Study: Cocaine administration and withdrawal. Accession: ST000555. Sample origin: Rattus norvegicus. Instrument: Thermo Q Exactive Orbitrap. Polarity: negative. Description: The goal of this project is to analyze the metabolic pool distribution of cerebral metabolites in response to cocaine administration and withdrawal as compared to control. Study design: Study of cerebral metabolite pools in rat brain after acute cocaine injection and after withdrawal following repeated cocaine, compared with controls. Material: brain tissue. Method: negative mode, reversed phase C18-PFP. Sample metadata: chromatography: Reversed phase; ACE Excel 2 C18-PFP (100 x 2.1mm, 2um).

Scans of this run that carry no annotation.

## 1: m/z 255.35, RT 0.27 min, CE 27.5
strong (>30%): 236.97
medium (5-30%): 124.91 210.87 236.29 237.92 246.15 246.86 255.27
weak (<5%): 195.03 212.90 219.19

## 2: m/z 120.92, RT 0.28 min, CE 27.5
strong (>30%): 120.95
weak (<5%): 76.97 93.07

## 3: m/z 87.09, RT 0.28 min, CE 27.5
strong (>30%): 86.96

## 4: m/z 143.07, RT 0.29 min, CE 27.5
strong (>30%): 143.03
medium (5-30%): 98.93
weak (<5%): 69.03 70.87 97.07 114.03 115.08 124.06 125.00

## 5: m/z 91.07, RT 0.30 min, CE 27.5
strong (>30%): 91.01
medium (5-30%): 70.96
weak (<5%): 58.95 88.99

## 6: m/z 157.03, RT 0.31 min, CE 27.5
strong (>30%): 157.01
medium (5-30%): 112.99
weak (<5%): 78.97 95.03 98.91 100.98 111.96 117.01 121.16 126.93 138.03 139.02

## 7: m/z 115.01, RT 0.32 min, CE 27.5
strong (>30%): 114.95
weak (<5%): 96.87

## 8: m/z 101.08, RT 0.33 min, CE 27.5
strong (>30%): 100.91
weak (<5%): 57.07

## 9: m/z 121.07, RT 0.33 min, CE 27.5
strong (>30%): 120.91
weak (<5%): 77.02

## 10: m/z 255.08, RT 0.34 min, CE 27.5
strong (>30%): 236.93 255.38
medium (5-30%): 149.06 191.83 197.15 211.09 226.92 236.22 238.07
weak (<5%): 189.14 232.48

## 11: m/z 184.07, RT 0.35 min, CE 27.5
strong (>30%): 88.95 139.06 141.05 164.97
medium (5-30%): 56.97 58.90 68.98 101.05 108.95 120.82 125.24 136.87 139.96 152.17 153.13 154.04 155.05 166.06

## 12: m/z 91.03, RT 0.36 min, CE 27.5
strong (>30%): 90.91
medium (5-30%): 58.99 70.95
weak (<5%): 88.87

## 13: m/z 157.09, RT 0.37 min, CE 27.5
strong (>30%): 157.13
medium (5-30%): 113.07 138.94
weak (<5%): 94.92 97.06 99.04 100.90 109.06 111.15 111.98 129.11

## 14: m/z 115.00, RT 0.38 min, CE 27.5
strong (>30%): 115.04
weak (<5%): 70.97 96.95

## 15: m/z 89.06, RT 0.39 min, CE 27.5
strong (>30%): 88.92
medium (5-30%): 87.97

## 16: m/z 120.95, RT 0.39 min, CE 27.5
strong (>30%): 121.00
weak (<5%): 76.92 93.03

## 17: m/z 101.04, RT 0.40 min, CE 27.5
strong (>30%): 101.02
weak (<5%): 57.10

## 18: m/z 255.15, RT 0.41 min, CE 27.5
strong (>30%): 236.90
medium (5-30%): 208.65 237.78 247.50 255.19
weak (<5%): 113.02 152.14 192.26 227.17 246.00

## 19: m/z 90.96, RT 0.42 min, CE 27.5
strong (>30%): 90.92
medium (5-30%): 70.96
weak (<5%): 58.99 88.96

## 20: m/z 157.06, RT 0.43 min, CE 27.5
strong (>30%): 156.99
medium (5-30%): 112.99
weak (<5%): 71.05 95.03 112.25 113.88 125.16 126.06 128.90 139.04

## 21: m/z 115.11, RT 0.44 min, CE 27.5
strong (>30%): 114.97
weak (<5%): 71.09 97.00

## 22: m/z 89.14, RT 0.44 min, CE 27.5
strong (>30%): 89.07
weak (<5%): 59.13

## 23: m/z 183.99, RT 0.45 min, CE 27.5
strong (>30%): 88.95 125.05 138.98 165.15
medium (5-30%): 86.68 93.02 94.86 101.04 108.82 119.94 136.86 138.04 139.87 164.47 166.05
weak (<5%): 94.12 144.86 152.92

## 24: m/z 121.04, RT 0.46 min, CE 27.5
strong (>30%): 120.90
weak (<5%): 76.88 92.87

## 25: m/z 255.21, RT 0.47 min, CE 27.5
strong (>30%): 236.97
medium (5-30%): 192.86 211.07 212.35 228.04 236.21 237.89 242.84 255.19
weak (<5%): 227.03 240.06 246.98

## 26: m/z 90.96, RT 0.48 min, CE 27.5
strong (>30%): 90.93
medium (5-30%): 71.05
weak (<5%): 58.99 88.93

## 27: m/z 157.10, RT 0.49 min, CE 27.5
strong (>30%): 157.11
medium (5-30%): 113.09
weak (<5%): 94.90 111.02 111.94 113.96 116.89 124.93 138.95

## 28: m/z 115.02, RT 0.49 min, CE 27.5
strong (>30%): 114.98
weak (<5%): 71.05 97.06

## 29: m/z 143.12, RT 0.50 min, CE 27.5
strong (>30%): 143.03
medium (5-30%): 98.93 125.10
weak (<5%): 111.06 113.04 113.99 114.98

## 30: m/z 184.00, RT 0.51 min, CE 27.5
strong (>30%): 88.86 100.82 139.05 165.00
medium (5-30%): 56.98 69.04 72.95 84.98 93.18 109.02 124.82 133.00 139.91 142.06 154.11 155.12 165.88 167.29

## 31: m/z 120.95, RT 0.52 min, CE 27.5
strong (>30%): 120.91
weak (<5%): 77.02 92.86

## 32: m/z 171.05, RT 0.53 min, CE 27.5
strong (>30%): 126.87 171.07
medium (5-30%): 152.99
weak (<5%): 154.19

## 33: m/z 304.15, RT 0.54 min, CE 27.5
strong (>30%): 156.90 286.10
medium (5-30%): 112.94 146.06 242.16
weak (<5%): 216.00 285.19

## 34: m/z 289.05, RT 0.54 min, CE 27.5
strong (>30%): 271.02

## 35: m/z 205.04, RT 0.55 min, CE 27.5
strong (>30%): 125.04 186.98
medium (5-30%): 161.07

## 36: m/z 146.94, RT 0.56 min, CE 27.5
strong (>30%): 129.03
weak (<5%): 147.00

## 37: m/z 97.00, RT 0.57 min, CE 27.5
strong (>30%): 97.02
weak (<5%): 79.07

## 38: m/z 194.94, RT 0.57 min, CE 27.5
strong (>30%): 176.98
medium (5-30%): 96.93

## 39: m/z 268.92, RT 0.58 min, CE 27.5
strong (>30%): 171.04
weak (<5%): 250.94

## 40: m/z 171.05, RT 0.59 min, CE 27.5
strong (>30%): 78.91
weak (<5%): 171.00

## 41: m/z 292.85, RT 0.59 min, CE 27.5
strong (>30%): 194.83

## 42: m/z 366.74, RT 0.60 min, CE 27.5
strong (>30%): 268.99

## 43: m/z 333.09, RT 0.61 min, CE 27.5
strong (>30%): 152.94 241.00
weak (<5%): 241.97

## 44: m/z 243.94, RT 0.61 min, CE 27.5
strong (>30%): 96.92 145.95 181.80
medium (5-30%): 199.64
weak (<5%): 180.76 198.63

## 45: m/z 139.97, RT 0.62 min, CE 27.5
strong (>30%): 78.88 139.92

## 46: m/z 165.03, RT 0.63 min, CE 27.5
strong (>30%): 128.91 146.98
medium (5-30%): 75.01 164.99

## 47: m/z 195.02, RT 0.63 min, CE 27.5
strong (>30%): 128.92 176.99
medium (5-30%): 158.99
weak (<5%): 98.99

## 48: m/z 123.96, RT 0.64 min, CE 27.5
strong (>30%): 123.96

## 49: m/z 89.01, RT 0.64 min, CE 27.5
strong (>30%): 89.06
medium (5-30%): 88.10

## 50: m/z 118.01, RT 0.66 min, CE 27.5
strong (>30%): 117.98
medium (5-30%): 74.03
weak (<5%): 89.09

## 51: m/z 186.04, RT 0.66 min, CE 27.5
strong (>30%): 124.08 147.07 147.97 165.93 166.98 168.01
medium (5-30%): 90.93 92.09 92.97 115.96 117.00 117.97 122.05 122.94 134.99 136.00 146.09 149.02

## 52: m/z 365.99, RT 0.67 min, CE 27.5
strong (>30%): 178.96
medium (5-30%): 142.94 160.99 184.07 184.94 186.02 276.07 280.97 306.01 320.85
weak (<5%): 180.02 270.92 275.04 279.96 303.08 304.38 310.87 348.08

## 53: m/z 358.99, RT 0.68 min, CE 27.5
strong (>30%): 220.87 272.93 273.99
medium (5-30%): 170.91 173.21 178.89 238.80 274.81 286.97 288.78 296.93 314.57 315.19 341.11
weak (<5%): 191.12 215.17 313.47 329.17

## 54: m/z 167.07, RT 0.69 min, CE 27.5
strong (>30%): 123.94 166.98
weak (<5%): 123.19 124.96

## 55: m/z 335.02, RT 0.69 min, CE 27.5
strong (>30%): 167.07

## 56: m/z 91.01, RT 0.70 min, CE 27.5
strong (>30%): 91.11
weak (<5%): 59.06 71.03 88.96

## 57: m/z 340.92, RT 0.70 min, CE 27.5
strong (>30%): 161.02 166.99 179.07
medium (5-30%): 100.89 112.94 119.02 130.91 143.06 148.95 154.11 221.02 250.06 298.12 323.21
weak (<5%): 263.16 295.37 322.13 324.31

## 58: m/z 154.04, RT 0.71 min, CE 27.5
strong (>30%): 153.92
medium (5-30%): 136.04 137.02
weak (<5%): 92.98 107.98 108.97 109.96 118.03

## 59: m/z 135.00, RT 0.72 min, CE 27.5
strong (>30%): 90.98

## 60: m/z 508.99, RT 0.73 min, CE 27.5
strong (>30%): 166.90
